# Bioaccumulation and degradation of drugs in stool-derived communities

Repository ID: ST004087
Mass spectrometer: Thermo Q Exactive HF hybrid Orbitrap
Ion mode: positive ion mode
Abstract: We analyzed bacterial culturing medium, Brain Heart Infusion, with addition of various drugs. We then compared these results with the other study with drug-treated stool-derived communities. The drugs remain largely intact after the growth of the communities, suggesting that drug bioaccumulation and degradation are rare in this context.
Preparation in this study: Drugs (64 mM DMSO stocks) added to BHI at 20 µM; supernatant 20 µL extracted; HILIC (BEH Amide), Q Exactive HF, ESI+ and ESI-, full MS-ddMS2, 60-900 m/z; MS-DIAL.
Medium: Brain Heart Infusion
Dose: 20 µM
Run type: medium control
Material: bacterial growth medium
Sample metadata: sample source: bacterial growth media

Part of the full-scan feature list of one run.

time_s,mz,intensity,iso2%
27,130.086,1.1e6,-
27,168.102,1.1e6,-
27,209.128,8.9e5,-
27,313.144,8.1e5,-
27,515.982,5.3e5,-
27,387.083,5.0e5,-
27,177.102,4.0e5,-
28,114.092,4.6e6,-
28,220.145,2.3e6,-
28,90.055,2.3e6,-
28,188.093,1.7e6,-
28,104.071,6.1e5,-
28,318.887,5.8e5,-
28,136.076,5.3e5,-
28,126.055,4.8e5,-
28,64.016,4.6e5,-
28,175.119,4.5e5,-
28,119.090,4.4e5,-
28,336.084,3.5e5,-
28,128.071,2.3e6,-
28,120.045,1.4e6,-
28,201.991,9.8e5,-
28,140.107,8.6e5,-
28,286.155,6.3e5,-
28,198.124,5.6e5,-
28,427.062,5.3e5,-
28,240.123,4.8e5,-
28,360.023,4.0e5,-
28,74.061,4.0e5,-
28,124.039,3.4e5,-
28,157.097,3.2e5,-
28,281.022,3.1e6,-
28,239.995,2.6e6,-
28,385.926,2.2e6,-
28,138.055,1.7e6,-
28,233.103,1.4e6,-
28,61.040,1.2e6,-
28,192.102,7.2e5,-
28,172.956,6.5e5,-
28,158.154,5.0e5,-
